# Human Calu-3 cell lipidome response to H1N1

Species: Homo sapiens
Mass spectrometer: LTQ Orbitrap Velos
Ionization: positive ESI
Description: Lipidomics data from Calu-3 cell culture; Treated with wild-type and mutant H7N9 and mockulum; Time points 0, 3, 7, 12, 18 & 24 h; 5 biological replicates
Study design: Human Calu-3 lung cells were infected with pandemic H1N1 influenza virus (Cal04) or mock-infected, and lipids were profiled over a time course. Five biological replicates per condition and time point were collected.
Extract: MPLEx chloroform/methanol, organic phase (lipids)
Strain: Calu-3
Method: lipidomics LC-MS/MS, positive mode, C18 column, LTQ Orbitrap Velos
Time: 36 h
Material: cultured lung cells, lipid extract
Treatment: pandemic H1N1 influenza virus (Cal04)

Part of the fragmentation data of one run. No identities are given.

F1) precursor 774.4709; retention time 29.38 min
m/e I(rel)
183.9648 1000
462.2287 50
689.8567 81
711.1455 56
714.5281 51
731.5070 136
752.8954 78
756.5800 359
757.5094 65
759.0233 91

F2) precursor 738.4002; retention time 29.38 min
m/e I(rel)
184.0709 32
191.1406 28
213.1220 149
530.2572 11
532.2695 8
548.2653 239
738.3998 1000

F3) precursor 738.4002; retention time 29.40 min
m/e I(rel)
213.1568 36
530.2559 62
532.4495 59
548.2770 1000
549.2757 133
682.4576 32
695.3334 33
720.4839 53

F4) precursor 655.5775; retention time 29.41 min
m/e I(rel)
117.0682 108
133.0845 81
181.0229 36
223.1077 76
311.2903 750
312.2937 1000
313.1181 63
369.1799 131
543.1844 289
599.2484 228

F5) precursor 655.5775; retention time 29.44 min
m/e I(rel)
311.2127 92
312.2274 153
535.2214 31
595.1058 41
597.1971 33
599.2296 320
637.2838 139
638.4124 1000

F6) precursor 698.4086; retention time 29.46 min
m/e I(rel)
452.2069 208
508.2757 331
586.3766 81
600.5393 64
640.4706 30
642.3295 1000
680.4352 54
681.6038 82

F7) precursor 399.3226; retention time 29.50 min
m/e I(rel)
199.0699 154
219.1483 71
255.2198 292
273.2146 116
287.2560 59
299.1310 1000
301.2050 52
353.3283 650
355.4035 53
381.3008 552

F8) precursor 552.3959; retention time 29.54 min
m/e I(rel)
184.0213 1000
345.4016 91
534.4613 627
535.4630 92

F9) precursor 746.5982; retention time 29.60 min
m/e I(rel)
183.9663 1000
547.4454 38
605.5984 177
728.4846 126
729.5714 72

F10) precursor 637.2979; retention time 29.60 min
m/e I(rel)
184.0709 50
337.0194 81
393.0815 180
469.1094 47
525.1722 419
581.2350 1000
637.2963 298

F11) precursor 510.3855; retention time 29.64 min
m/e I(rel)
104.1059 1000
124.9984 66
184.0711 296
510.3848 102

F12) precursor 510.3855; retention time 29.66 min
m/e I(rel)
338.3345 160
422.2258 146
425.2285 173
449.3181 423
450.2741 215
452.1653 471
455.2774 223
474.5124 256
492.3704 660
493.4814 1000

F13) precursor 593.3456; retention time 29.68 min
m/e I(rel)
184.0179 156
399.1278 133
508.3688 232
533.3821 214
535.3651 229
558.4494 155
575.3130 1000
576.4620 514
584.4164 304
585.1356 359

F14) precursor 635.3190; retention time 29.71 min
m/e I(rel)
163.1096 398
219.1714 682
271.2022 313
279.1109 277
335.1731 192
361.0919 251
467.1321 555
523.1938 1000
579.2559 524
635.3140 161

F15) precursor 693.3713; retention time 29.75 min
m/e I(rel)
173.1507 34
184.0710 1000
185.0745 106
633.3041 64

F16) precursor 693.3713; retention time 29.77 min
m/e I(rel)
173.1428 145
184.0125 931
298.8274 125
608.0036 138
633.3206 1000
649.6445 161
664.7542 121
675.2469 703
676.1783 395
684.8990 173

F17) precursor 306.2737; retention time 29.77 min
m/e I(rel)
164.9185 145
177.1253 101
220.0943 261
222.9736 149
227.9224 122
264.9843 265
265.9378 231
275.9326 62
283.2791 50
306.2734 1000

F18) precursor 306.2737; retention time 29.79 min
m/e I(rel)
137.0920 115
179.1066 290
220.2153 209
245.9737 140
260.2742 292
265.0144 109
270.0376 93
279.1665 176
288.1972 1000
289.1434 385

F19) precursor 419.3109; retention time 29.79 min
m/e I(rel)
91.0534 140
117.0686 766
128.9521 74
129.1551 58
149.0216 1000
237.8157 58
401.2805 60

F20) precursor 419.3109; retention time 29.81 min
m/e I(rel)
127.0945 559
149.0808 127
221.0388 125
275.1189 1000
293.1872 427
297.1000 260
363.2697 78
391.4377 68
401.2035 326
402.2985 112

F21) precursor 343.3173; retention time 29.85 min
m/e I(rel)
97.0554 659
125.1501 614
153.1266 388
167.0638 311
181.1184 364
231.1198 768
243.0833 307
251.2267 766
269.2079 522
325.2910 1000

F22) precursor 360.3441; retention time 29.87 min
m/e I(rel)
274.9312 38
276.0577 45
296.9917 48
317.3000 31
342.3491 154
343.2834 1000
344.1801 37

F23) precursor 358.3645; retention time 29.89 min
m/e I(rel)
115.0478 237
133.1078 259
192.9647 90
204.0255 80
245.0265 538
246.1603 552
300.1447 99
313.1885 76
340.1101 620
341.2497 1000

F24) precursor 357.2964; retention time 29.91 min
m/e I(rel)
113.0314 97
115.0013 432
132.9709 225
227.1342 171
245.1210 1000
250.2444 40
297.1552 40
311.2091 41
339.3127 236
340.1946 59

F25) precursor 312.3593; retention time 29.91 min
m/e I(rel)
253.8871 17
312.3587 1000

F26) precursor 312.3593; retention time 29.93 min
m/e I(rel)
130.1039 65
183.2116 67
195.1692 99
253.0868 135
267.2839 59
276.1666 205
277.2549 71
284.1922 58
294.1852 1000
295.2718 290

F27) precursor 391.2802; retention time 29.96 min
m/e I(rel)
113.0835 325
148.9891 916
166.9609 211
251.0851 39
261.1779 174
279.1071 1000
373.3174 87
374.3280 35

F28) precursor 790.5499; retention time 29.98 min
m/e I(rel)
184.0601 146
605.5795 638
650.4674 79
690.3640 62
731.5581 75
769.4235 34
772.5776 1000
773.5570 37
790.5515 81

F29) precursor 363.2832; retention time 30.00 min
m/e I(rel)
99.0569 230
148.9244 198
247.0410 1000
265.0924 165
301.2792 34
307.2120 32
345.2526 199
346.2040 33

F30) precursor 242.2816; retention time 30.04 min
m/e I(rel)
155.0083 84
182.0078 192
184.1643 116
197.1274 122
200.0297 179
206.2147 113
207.1319 137
214.2339 146
224.1072 1000
225.1898 436

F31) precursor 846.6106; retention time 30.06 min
m/e I(rel)
639.5140 69
661.6158 1000
662.2699 83
688.5663 97
759.5159 178
761.3492 42
784.7201 65
787.7402 43
828.6182 350
829.6724 53

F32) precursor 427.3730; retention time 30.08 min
m/e I(rel)
101.0587 514
111.0429 1000
129.0532 687
147.0635 61
269.2082 61
334.0847 35
363.2813 78

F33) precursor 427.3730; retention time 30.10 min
m/e I(rel)
128.9467 126
269.1378 1000
287.1584 241
367.1496 31
409.3388 58
410.2770 42

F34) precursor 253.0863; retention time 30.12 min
m/e I(rel)
151.1423 96
169.0301 76
175.0614 95
177.0296 91
192.9937 430
195.0273 880
207.2365 131
211.0957 862
225.2712 74
235.1665 1000

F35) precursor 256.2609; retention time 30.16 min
m/e I(rel)
171.0280 83
186.0519 90
194.2052 104
196.0551 281
211.2202 82
215.0693 112
220.0519 289
221.1608 135
238.1404 1000
239.1479 665

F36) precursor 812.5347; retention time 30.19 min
m/e I(rel)
207.9490 810
227.2846 63
605.5585 1000
627.4967 669
689.5483 77
714.6866 397
725.5632 827
726.9419 67
753.5388 532
794.5002 185

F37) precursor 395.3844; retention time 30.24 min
m/e I(rel)
95.0845 443
97.1002 568
109.1000 1000
111.1157 544
123.1154 681
125.1310 228
137.1308 475
149.1306 214
151.1462 523
191.1771 251

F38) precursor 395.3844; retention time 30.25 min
m/e I(rel)
109.0634 438
123.1074 517
125.0705 352
136.9986 466
151.0426 690
165.0898 360
193.0887 556
235.1579 290
359.3134 723
377.3257 1000

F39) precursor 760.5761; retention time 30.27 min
m/e I(rel)
184.0155 1000
281.1259 83
283.1915 44
429.1765 50
525.3925 43
575.6285 109
631.5040 56
700.8129 41
742.5903 152
743.5051 106

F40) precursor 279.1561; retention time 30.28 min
m/e I(rel)
95.0842 158
109.0996 138
121.0997 163
123.1157 176
149.0214 1000
179.0328 168
243.2078 94
261.1783 100
261.2149 187
261.2533 124

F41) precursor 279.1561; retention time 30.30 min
m/e I(rel)
149.1032 187
167.0008 120
205.0083 1000
219.0404 113
233.2164 56
243.2610 108
261.2252 263

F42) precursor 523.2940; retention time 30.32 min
m/e I(rel)
117.0143 116
193.0593 88
221.1719 113
309.1722 86
325.1888 435
401.1867 1000
445.3792 38
505.2444 62

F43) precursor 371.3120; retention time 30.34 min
m/e I(rel)
129.0159 232
146.9785 237
195.0576 56
241.1061 297
259.1166 1000
311.0798 70
329.0208 363
353.2074 166
354.2166 63
355.0941 308

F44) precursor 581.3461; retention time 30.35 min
m/e I(rel)
147.1146 89
167.9783 35
184.0712 134
239.0430 46
337.0196 332
393.0815 479
469.1112 201
525.1729 1000

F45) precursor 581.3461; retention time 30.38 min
m/e I(rel)
469.2124 50
519.3333 70
521.2582 115
523.0953 49
524.1887 62
525.2171 1000
526.2090 237
562.4273 74
563.4464 189
564.4379 70

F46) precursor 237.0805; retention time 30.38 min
m/e I(rel)
116.9668 797
134.9771 107
195.0339 1000
237.0807 72

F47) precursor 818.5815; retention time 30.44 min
m/e I(rel)
184.0964 333
633.5683 959
634.2240 120
659.7389 116
677.5433 123
731.6002 312
736.0854 250
775.5165 179
800.6699 1000
801.6643 117

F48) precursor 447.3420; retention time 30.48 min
m/e I(rel)
141.0392 512
289.0966 589
293.2997 172
294.3503 222
385.3540 258
387.2654 359
403.0736 216
429.3529 1000
431.0116 503
438.3583 174

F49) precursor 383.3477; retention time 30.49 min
m/e I(rel)
95.0845 74
109.0999 1000
127.1104 43
365.3132 46

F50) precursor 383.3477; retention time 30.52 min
m/e I(rel)
109.0549 1000
127.0629 556
239.1452 54
323.2247 84
327.3393 51
337.4159 53
355.2395 80
365.3858 887
366.2365 40
383.3454 104

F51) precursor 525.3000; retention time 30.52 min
m/e I(rel)
91.0532 96
104.1059 117
117.0686 1000
118.0719 526
119.0752 63
184.0710 200
185.0753 38
239.0438 71
337.0197 64
469.1119 300

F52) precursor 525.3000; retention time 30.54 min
m/e I(rel)
117.0328 112
194.0822 93
325.2297 102
326.1492 339
327.1804 258
401.2724 90
402.1981 594
403.2012 1000
469.2381 137
507.2943 170

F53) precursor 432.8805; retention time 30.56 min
m/e I(rel)
208.9086 85
210.8818 69
318.8934 146
320.8768 1000
322.8485 737
415.3238 92

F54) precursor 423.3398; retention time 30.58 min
m/e I(rel)
265.1414 63
337.8967 74
363.3205 197
367.3002 70
377.3920 73
387.4141 101
405.3344 1000
406.3762 193
414.7122 208
415.4194 112

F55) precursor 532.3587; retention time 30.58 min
m/e I(rel)
104.1061 54
120.9647 108
145.9957 35
176.9901 52
195.0001 113
369.3318 370
409.3228 48
471.2781 180
473.2930 138
489.2888 1000

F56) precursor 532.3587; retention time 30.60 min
m/e I(rel)
471.2649 825
472.3853 78
473.3555 111
474.5261 76
487.3112 53
489.3206 1000
490.4139 54
497.3673 37
514.4257 304
515.4180 391

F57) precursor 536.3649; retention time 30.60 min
m/e I(rel)
149.0430 222
221.0815 60
223.0608 59
281.0477 409
299.0581 439
341.0146 48
344.9724 73
359.0232 64
395.3471 1000
415.0317 259

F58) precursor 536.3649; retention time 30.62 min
m/e I(rel)
281.0293 136
395.3683 724
475.3005 55
503.1051 151
518.4095 1000
519.1773 417
520.2371 36
536.3579 34

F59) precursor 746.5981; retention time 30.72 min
m/e I(rel)
184.0300 1000
339.4148 49
463.3191 68
547.4658 89
605.6611 233
661.5371 46
686.7343 40
703.5208 46
728.5200 213
729.4648 142

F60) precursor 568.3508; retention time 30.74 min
m/e I(rel)
491.5794 59
505.2747 61
508.1666 73
508.9352 66
510.4372 132
523.3383 1000
549.6096 69
550.4863 408
551.5874 585
553.3641 58

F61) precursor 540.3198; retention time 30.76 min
m/e I(rel)
327.2321 145
480.3415 142
482.5099 157
496.2322 109
497.1891 88
507.1021 92
522.3003 648
523.3210 1000
524.0519 126
532.0861 158

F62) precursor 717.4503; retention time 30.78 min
m/e I(rel)
135.0788 129
149.0942 58
163.1461 34
184.0709 241
191.1404 1000
219.1716 44
241.1922 114

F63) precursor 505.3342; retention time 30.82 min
m/e I(rel)
193.0403 151
385.4343 147
419.9936 225
445.4073 447
446.9458 242
487.4886 1000
488.3343 675
489.1593 737
496.3143 367
497.0793 557

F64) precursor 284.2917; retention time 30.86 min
m/e I(rel)
167.0612 90
171.0760 98
172.0634 114
200.1546 119
239.2321 113
242.1667 152
249.2436 161
256.1584 194
266.1442 1000
267.1693 505

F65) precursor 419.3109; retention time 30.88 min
m/e I(rel)
127.0660 506
148.9211 162
195.1779 72
265.2354 86
275.0492 1000
293.1668 472
297.1142 122
359.1392 120
401.2217 313
402.2163 135

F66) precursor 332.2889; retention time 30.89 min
m/e I(rel)
91.0530 33
119.0842 57
164.9180 10
212.2341 11
240.2655 70
248.1977 73
290.2440 337
314.2043 10
332.2899 1000

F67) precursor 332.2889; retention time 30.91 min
m/e I(rel)
119.1163 217
189.9268 99
287.1260 121
290.2127 1000
296.1466 122
297.1107 165
302.0997 108
304.1892 117
314.3333 567
315.2191 905

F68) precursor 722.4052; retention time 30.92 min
m/e I(rel)
184.0712 38
191.1408 25
213.1224 187
532.2719 481
722.4059 1000

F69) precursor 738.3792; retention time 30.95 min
m/e I(rel)
546.2910 32
548.2953 841
549.3673 33
597.6288 30
680.5797 46
694.3760 860
695.3538 1000
696.1289 30
720.5787 88

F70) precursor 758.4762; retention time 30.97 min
m/e I(rel)
184.0132 1000
281.0678 211
429.1363 175
503.1761 416
604.6365 89
617.5033 74
698.4568 72
700.5659 84
740.6058 333
741.6548 73

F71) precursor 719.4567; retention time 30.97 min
m/e I(rel)
184.0710 1000
185.0747 116
191.1407 348
192.1439 254
193.1469 42

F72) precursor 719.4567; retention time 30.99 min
m/e I(rel)
184.0779 107
191.0751 45
192.1922 32
533.3763 54
534.3225 68
645.5698 61
646.4790 191
702.3674 1000

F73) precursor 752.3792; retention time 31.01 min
m/e I(rel)
477.3285 65
530.2599 756
546.3076 118
562.2592 1000
563.3223 71
695.3580 103
696.3684 66
708.5101 78
709.3890 120
734.4969 75

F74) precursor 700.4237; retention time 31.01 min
m/e I(rel)
104.1059 36
106.8743 34
133.0850 43
184.0708 327
191.1424 55
264.0918 176
482.2564 305
483.2569 44
580.3344 47
700.4230 1000

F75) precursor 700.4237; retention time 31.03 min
m/e I(rel)
191.0893 405
482.3355 1000
508.2010 168
532.1108 289
580.4493 197
588.4238 160
639.5948 208
640.4627 239
644.2409 985
682.4689 274

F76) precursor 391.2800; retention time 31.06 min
m/e I(rel)
113.0987 263
148.9797 861
167.0106 201
251.1001 39
261.0797 220
279.1243 1000
373.3235 45

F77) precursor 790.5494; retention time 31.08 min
m/e I(rel)
184.0568 245
581.6945 38
605.5492 1000
650.2872 161
690.5265 136
692.8947 50
731.5828 73
734.5187 76
772.5101 391
773.6622 80

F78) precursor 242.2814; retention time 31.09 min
m/e I(rel)
143.0784 151
182.2321 200
184.1265 178
196.1938 200
197.0994 336
199.1932 161
200.1244 204
206.2010 214
224.1422 1000
225.1569 890

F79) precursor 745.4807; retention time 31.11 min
m/e I(rel)
183.9593 541
191.1214 386
532.2324 259
554.2570 309
555.2936 613
588.2692 317
644.2136 1000
660.1519 159
700.4033 650
727.6469 202

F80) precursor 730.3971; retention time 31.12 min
m/e I(rel)
109.1001 85
135.0788 245
149.0943 122
151.0738 136
165.0888 69
177.1252 346
184.0711 1000
191.1407 809
205.1198 430
207.1356 224

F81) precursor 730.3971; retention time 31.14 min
m/e I(rel)
183.9853 159
329.1410 157
496.2385 440
511.3374 202
524.1816 263
540.4795 197
630.0225 166
674.3837 1000
702.4021 322
712.5542 278

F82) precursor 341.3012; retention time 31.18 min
m/e I(rel)
95.0846 107
97.1002 57
103.0743 15
109.1000 78
111.1157 30
123.1155 40
137.1309 19
267.2654 24
285.2756 110
341.3011 1000

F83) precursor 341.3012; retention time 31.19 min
m/e I(rel)
81.0761 106
95.0900 164
97.0724 190
109.0590 172
111.0803 111
123.0653 193
137.0243 138
249.2502 139
267.1977 561
285.2204 1000

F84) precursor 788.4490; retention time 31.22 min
m/e I(rel)
184.0048 961
300.3646 183
592.4187 195
603.5457 478
703.6439 257
728.4607 273
730.5630 167
744.4384 289
769.8542 334
770.5302 1000

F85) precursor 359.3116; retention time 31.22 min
m/e I(rel)
91.0530 171
227.9223 142
229.9207 304
239.9156 101
267.9651 87
268.2968 202
269.9621 182
278.8104 89
318.8525 1000
328.8479 245

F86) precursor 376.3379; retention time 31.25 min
m/e I(rel)
148.0771 139
151.1354 248
180.2089 182
243.9556 151
288.1049 398
316.2045 182
318.0338 151
332.3110 137
358.3666 1000
359.2191 419

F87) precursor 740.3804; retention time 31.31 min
m/e I(rel)
548.3369 430
549.2566 1000
550.2375 533
681.5229 400
682.8850 67
696.3154 62
697.4822 120
721.6904 112
722.5249 118
723.5968 92

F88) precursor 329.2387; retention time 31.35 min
m/e I(rel)
174.9665 79
176.9994 99
208.9736 206
250.9748 520
252.8869 1000
255.2216 69
269.1936 77
283.1757 121
311.2559 478
312.2067 101

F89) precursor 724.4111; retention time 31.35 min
m/e I(rel)
191.1409 36
213.1224 300
214.1258 174
532.2720 275
533.2748 716
534.2773 255
724.4128 1000

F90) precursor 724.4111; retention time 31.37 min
m/e I(rel)
532.2502 327
533.2693 1000
534.3311 300
706.5088 31

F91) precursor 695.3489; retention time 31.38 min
m/e I(rel)
146.9805 104
184.0708 686
185.0746 132
213.1227 88
329.2382 282
504.2044 170
505.2087 164
532.2353 173
533.2363 166
695.3402 1000

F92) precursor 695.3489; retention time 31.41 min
m/e I(rel)
437.2086 459
506.3439 534
533.3503 385
621.4697 341
635.5680 591
636.5973 429
659.5314 382
676.5869 439
677.5410 1000
678.5404 467

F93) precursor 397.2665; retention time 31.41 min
m/e I(rel)
95.0844 970
109.0997 588
125.0949 518
171.0990 1000
189.1109 399
227.1253 397
245.1368 534
323.2230 752
338.1960 898
379.2796 558

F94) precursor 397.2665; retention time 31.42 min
m/e I(rel)
271.0975 280
309.1358 103
323.0908 106
338.3151 158
339.1313 200
351.4004 110
355.3028 103
360.9629 144
365.3127 95
379.2177 1000

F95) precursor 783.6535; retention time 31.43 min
m/e I(rel)
146.9798 618
184.0708 1000
185.0746 106
578.5121 180
593.2955 43
599.4868 67
600.4960 423
659.5056 34
724.4868 91
752.5748 38

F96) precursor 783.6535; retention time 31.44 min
m/e I(rel)
183.9857 102
593.2217 40
599.6012 31
600.5883 121
659.4711 33
723.4739 218
724.5189 1000
725.2028 60
765.4713 172

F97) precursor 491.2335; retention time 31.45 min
m/e I(rel)
207.9725 34
208.9812 55
223.9753 121
224.9760 1000
487.2025 123
489.2183 399
491.2334 596

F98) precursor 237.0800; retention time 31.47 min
m/e I(rel)
116.9667 1000
134.9769 106
195.0335 673

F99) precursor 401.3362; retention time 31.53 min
m/e I(rel)
203.1138 33
257.2039 131
271.1644 40
365.3459 191
383.3191 1000

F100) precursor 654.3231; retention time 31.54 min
m/e I(rel)
287.0731 353
371.1907 166
595.4559 467
596.1987 172
598.1810 456
610.2549 135
618.7792 223
623.8246 202
636.2715 1000
637.4115 254
